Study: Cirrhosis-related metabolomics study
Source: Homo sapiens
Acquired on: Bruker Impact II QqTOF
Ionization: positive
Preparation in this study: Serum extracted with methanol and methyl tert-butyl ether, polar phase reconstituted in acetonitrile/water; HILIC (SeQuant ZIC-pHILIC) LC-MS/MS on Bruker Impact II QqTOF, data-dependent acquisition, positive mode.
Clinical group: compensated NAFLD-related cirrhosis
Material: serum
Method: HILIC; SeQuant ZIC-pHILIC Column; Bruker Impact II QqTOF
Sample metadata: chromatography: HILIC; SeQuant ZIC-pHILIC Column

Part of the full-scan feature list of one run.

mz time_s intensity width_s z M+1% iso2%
450.321 322 1.0e4 21 1 31 -
376.095 325 6.8e3 12 - - -
245.148 325 3.9e3 12 - - -
149.071 325 3.4e3 21 - - -
243.134 328 2.5e4 12 - - -
346.121 331 2.9e4 21 - - -
198.058 331 2.4e4 21 1 11 -
758.569 331 1.5e4 103 1 47 -
782.567 331 6.4e3 24 1 48 -
760.581 331 5.9e3 103 1 39 -
784.583 331 4.7e3 101 1 49 -
209.102 331 4.6e3 12 - - -
786.598 331 3.7e3 106 1 50 -
806.565 331 2.8e3 24 1 55 -
411.191 334 2.2e4 12 1 25 -
703.574 334 1.1e4 100 - - -
416.191 334 7.8e3 15 - - -
151.099 334 7.5e3 33 - - -
146.082 334 7.5e3 12 - - -
425.207 334 4.8e3 24 1 32 -
701.559 334 4.4e3 94 1 39 -
160.097 334 4.3e3 18 - - -
675.544 334 3.9e3 97 1 40 -
265.118 337 2.4e5 9 1 13 -
130.050 337 3.5e4 12 - - -
248.092 337 1.3e4 9 - - -
214.089 337 1.1e4 27 1 14 -
247.107 337 6.2e3 12 - - -
129.066 337 5.8e3 15 - - -
147.077 337 4.4e3 15 - - -
362.116 337 3.9e3 24 - - -
496.340 340 3.6e5 55 1 23 4
520.340 340 1.2e5 41 1 30 -
522.355 340 5.3e4 67 1 31 -
524.371 340 4.5e4 91 1 32 7
544.340 340 2.0e4 39 1 37 -
494.324 340 1.8e4 46 1 29 -
991.670 340 1.7e4 18 - - -
546.354 340 1.2e4 41 1 29 -
510.356 340 4.0e3 78 - - -
542.324 340 3.8e3 35 1 37 -
568.340 340 3.3e3 35 1 53 -
478.293 343 1.7e4 15 - - -
468.309 343 1.6e4 41 1 24 -
502.293 343 8.9e3 15 - - -
482.324 343 8.4e3 41 1 34 -
480.307 343 6.0e3 18 1 24 -
518.324 343 4.3e3 67 - - -
454.293 346 4.6e3 18 1 25 -
512.335 349 8.7e3 32 1 28 6
586.358 349 2.8e3 29 1 40 -
646.413 352 2.9e3 17 1 45 -
360.125 355 1.1e4 14 1 24 -
167.057 355 3.3e3 12 - - -
73.065 355 3.2e3 88 - - -
397.175 358 1.9e4 20 1 26 -
643.380 360 4.4e4 18 1 41 9
220.118 360 4.0e3 15 - - -
584.341 360 2.5e3 38 1 43 -
626.354 363 6.0e3 18 - - -
132.066 369 5.7e3 23 - - -
90.055 369 3.3e3 17 - - -
114.055 370 3.7e3 17 - - -
151.062 383 3.5e3 14 - - -
120.066 386 1.1e4 26 - - -
162.077 386 3.1e3 17 - - -
641.364 386 3.0e3 20 1 46 -
573.207 398 2.8e3 17 1 41 -
626.354 404 9.0e3 17 1 38 -
186.113 409 5.3e3 13 - - -
128.071 409 4.8e3 13 - - -
659.374 412 7.4e3 18 1 40 14
181.053 414 1.0e4 10 - - -
624.340 417 3.0e3 15 - - -
113.035 419 8.2e3 10 - - -
245.076 419 3.1e3 13 - - -
137.046 425 1.1e5 13 1 5 -
115.051 428 2.8e3 10 - - -
121.072 430 2.4e4 12 1 4 -
247.144 436 8.7e3 21 1 21 -
430.170 451 1.2e4 28 1 22 6
114.066 451 2.6e3 46 - - -
142.087 454 8.0e3 14 - - -
137.046 460 1.0e5 13 1 6 1
269.087 460 1.5e4 13 1 14 -
537.170 460 1.4e4 11 1 24 -
84.044 460 3.3e3 22 - - -
130.050 463 4.7e4 22 1 6 1
158.118 463 1.8e4 16 1 10 -
178.087 463 2.5e3 13 - - -
268.103 474 6.5e3 27 1 16 -
144.103 477 1.1e5 13 1 8 1
454.223 477 3.3e4 22 1 27 6
130.087 482 1.1e4 8 - - -
618.311 482 6.9e3 33 - - -
261.180 484 3.7e3 14 - - -
118.087 491 1.1e6 15 1 5 1
235.165 491 1.0e5 12 1 13 2
182.103 491 1.4e4 12 1 10 -
734.386 491 9.4e3 17 1 40 13
352.243 491 2.7e3 9 - - -
617.307 494 1.7e4 35 - - -
209.057 494 3.3e3 11 - - -
603.291 497 1.1e4 31 1 38 9
245.077 497 6.1e3 14 - - -
130.087 499 5.7e4 13 1 7 -
84.081 499 4.7e3 13 - - -
317.207 501 2.9e3 15 - - -
261.143 513 3.7e3 13 - - -
138.055 520 2.1e4 12 1 8 -
470.218 520 3.4e3 20 1 30 -
152.057 523 1.1e4 12 - - -
284.099 523 5.5e3 12 - - -
146.082 526 4.1e4 12 1 9 -
104.071 526 2.2e4 12 - - -
633.301 526 4.4e3 20 1 44 -
156.077 529 1.6e4 17 1 7 -
162.113 534 8.0e3 12 - - -
166.087 537 3.6e5 12 1 10 1
120.081 537 2.0e5 12 1 9 -
149.060 537 8.9e3 15 1 9 -
229.155 537 8.3e3 15 1 13 -
781.327 537 6.5e3 24 2 107 -
863.864 537 5.0e3 12 2 106 -
103.054 537 4.9e3 15 - - -
131.050 537 4.4e3 15 - - -
789.837 537 3.6e3 12 2 67 -
116.071 543 1.7e6 12 1 7 -
70.065 543 1.2e5 12 1 4 -
212.095 543 5.1e4 35 1 9 6
813.849 543 4.9e4 12 2 85 -
231.134 543 1.7e4 12 - - -
327.158 543 8.3e3 18 1 16 -
138.053 543 5.0e3 12 - - -
756.318 546 1.6e4 15 2 75 -
715.814 549 4.5e3 21 2 74 -
698.786 552 4.3e4 15 2 83 -
707.300 552 3.5e4 15 2 68 -
148.097 552 1.9e4 12 1 8 -
821.866 552 6.6e3 12 2 80 -
74.024 552 4.1e3 12 - - -
846.871 552 3.0e3 12 - - -
782.328 552 2.8e3 24 - - -
759.846 552 2.8e3 12 2 49 -
150.059 555 1.4e5 15 1 6 4
133.032 555 3.3e4 15 1 8 -
764.333 555 2.4e4 15 2 85 -
838.858 555 1.2e4 24 2 93 -
772.847 555 9.2e3 15 2 78 -
119.016 555 7.3e3 12 - - -
136.043 555 3.1e3 12 - - -
619.285 555 2.7e3 18 1 45 -
130.087 558 4.7e4 12 1 7 -
829.881 558 2.9e4 15 2 93 -
104.053 558 2.5e4 15 - - -
102.055 558 2.6e3 12 - - -
86.096 561 4.1e5 18 1 6 -
189.124 561 2.6e4 12 - - -
758.569 561 1.8e4 27 1 47 -
453.224 561 1.1e4 12 1 26 -
782.569 561 5.2e3 24 1 52 -
810.600 561 2.6e3 21 1 43 -
132.102 564 9.4e5 18 1 6 1
223.092 564 2.5e4 12 1 8 7
209.092 564 2.1e4 12 1 13 -
703.573 564 1.1e4 27 1 47 17
760.583 564 8.7e3 27 1 49 14
192.066 564 7.2e3 15 - - -
786.599 564 6.6e3 30 1 52 29
784.583 564 4.6e3 39 1 56 -
161.092 564 2.6e3 15 - - -
175.108 567 8.5e4 9 - - -
312.164 567 9.9e3 21 - - -
823.371 567 6.4e3 15 - - -
129.103 567 3.7e3 12 - - -
118.086 570 8.6e5 9 1 5 -
182.082 570 5.8e5 12 1 10 -
205.097 570 4.5e5 12 - - -
72.081 570 3.0e5 9 - - -
188.071 570 2.7e5 12 - - -
136.076 570 9.1e4 12 - - -
470.217 570 3.6e4 12 - - -
258.110 570 2.0e4 12 - - -
585.270 570 7.9e3 12 - - -
114.066 573 5.8e5 12 - - -
246.206 573 1.9e5 9 - - -
198.097 573 1.4e5 15 1 8 1
180.087 573 5.4e4 15 - - -
676.320 573 1.4e4 12 - - -
229.155 573 9.3e3 9 - - -
144.102 573 3.5e3 15 - - -
314.342 573 3.1e3 9 - - -
298.346 573 2.8e3 9 - - -
162.077 576 5.5e3 15 - - -
132.077 579 2.6e5 15 1 5 -
104.107 579 2.3e5 9 - - -
129.066 585 8.5e4 12 1 6 -
383.115 585 8.5e3 29 1 21 -
83.060 585 3.3e3 12 - - -
203.053 588 3.3e4 24 1 10 -
